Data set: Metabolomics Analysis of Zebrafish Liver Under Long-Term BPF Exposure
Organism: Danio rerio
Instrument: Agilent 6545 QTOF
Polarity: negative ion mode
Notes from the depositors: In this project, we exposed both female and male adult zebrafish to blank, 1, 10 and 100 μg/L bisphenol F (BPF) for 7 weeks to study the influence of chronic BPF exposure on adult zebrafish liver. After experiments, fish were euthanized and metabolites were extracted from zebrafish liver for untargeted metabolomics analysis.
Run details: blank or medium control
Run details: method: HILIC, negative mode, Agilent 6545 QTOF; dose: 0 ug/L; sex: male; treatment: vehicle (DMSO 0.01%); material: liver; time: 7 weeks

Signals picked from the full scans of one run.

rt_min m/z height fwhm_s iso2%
3.18 111.0 2.0e3 12 -
3.18 297.2 4.5e2 71 -
3.18 243.1 3.6e2 11 -
3.19 210.0 1.3e3 17 -
3.19 311.2 7.9e2 7 -
3.19 101.0 3.6e2 30 -
3.21 196.0 1.8e3 12 -
3.24 75.0 7.0e2 89 -
3.26 305.0 7.6e2 14 -
3.26 256.2 3.6e2 17 -
3.28 157.1 5.0e2 18 -
3.28 197.0 4.7e2 14 -
3.29 166.1 3.0e3 165 -
3.29 115.1 7.2e2 27 -
3.34 218.1 1.8e3 20 -
3.36 311.2 7.4e2 18 -
3.36 97.0 5.8e2 49 -
3.38 250.1 4.3e2 21 -
3.39 89.0 3.7e3 20 -
3.39 135.0 1.0e3 11 -
3.39 208.9 5.8e2 51 -
3.41 392.1 5.7e2 19 -
3.47 127.0 3.9e2 20 -
3.49 101.0 4.1e2 49 -
3.51 177.0 1.2e3 19 -
3.51 115.1 6.1e2 38 -
3.52 351.0 4.4e2 15 -
3.54 145.0 9.2e2 19 -
3.54 123.9 3.6e2 95 -
3.56 73.0 4.6e2 18 -
3.59 157.1 3.8e2 4 -
3.61 311.2 6.7e2 12 -
3.61 160.1 6.2e2 21 -
3.64 232.9 5.2e2 69 -
3.64 414.9 4.0e2 32 -
3.66 143.1 5.2e2 33 -
3.69 326.0 4.5e2 21 -
3.71 152.0 1.0e4 21 -
3.76 154.0 5.3e2 19 -
3.77 344.0 5.5e2 14 -
3.81 129.0 1.6e3 25 -
3.81 111.0 6.2e2 19 -
3.84 227.0 1.5e3 21 -
3.84 99.0 1.2e3 20 -
3.87 173.0 1.2e3 19 -
3.87 338.0 6.3e2 12 -
3.87 229.0 6.0e2 19 -
3.87 85.0 3.8e2 7 -
3.89 164.1 1.5e3 13 -
3.91 311.1 4.9e2 52 -
3.94 157.1 4.4e2 21 -
3.96 343.1 4.1e2 56 -
4.01 184.1 3.9e2 32 -
4.02 162.1 5.7e2 8 -
4.04 293.2 5.2e2 113 -
4.05 178.1 4.4e3 10 -
4.05 116.1 2.1e3 9 -
4.05 169.1 1.4e3 13 -
4.09 384.2 5.5e2 8 -
4.09 143.1 3.7e2 18 -
4.12 353.7 7.3e2 8 -
4.15 267.1 5.0e3 10 -
4.15 135.0 3.9e3 10 -
4.15 130.1 2.8e3 9 -
4.15 353.2 2.1e3 9 -
4.15 707.3 1.4e3 9 -
4.19 160.1 4.7e2 8 -
4.19 158.1 3.9e2 8 -
4.22 449.0 4.0e2 8 -
4.32 320.1 8.5e2 12 -
4.32 157.1 3.5e2 13 -
4.34 207.1 5.8e2 5 -
4.34 317.0 5.7e2 27 -
4.35 304.1 3.6e2 8 -
4.40 97.0 4.1e2 22 -
4.40 256.1 4.1e2 44 -
4.44 300.0 4.6e2 18 -
4.50 105.9 3.8e2 24 -
4.50 206.0 3.7e2 5 -
4.52 91.0 2.1e3 21 -
4.52 343.1 6.6e2 8 -
4.54 308.1 7.1e2 6 -
4.55 299.0 2.5e3 22 -
4.55 150.0 1.1e3 10 -
4.55 376.9 5.9e2 24 -
4.55 141.0 4.9e2 27 -
4.55 301.0 3.8e2 16 -
4.57 125.0 3.8e4 23 3
4.57 128.0 5.0e3 7 -
4.57 196.1 1.9e3 5 -
4.57 302.0 1.0e3 7 -
4.57 80.0 8.6e2 24 -
4.59 144.0 5.7e2 5 -
4.60 189.0 5.4e3 6 -
4.60 138.0 1.0e3 7 -
4.60 306.1 9.2e2 9 -
4.62 179.1 3.0e3 6 -
4.62 146.0 2.0e3 7 -
4.62 151.0 1.2e3 10 -
4.62 148.0 8.7e2 7 -
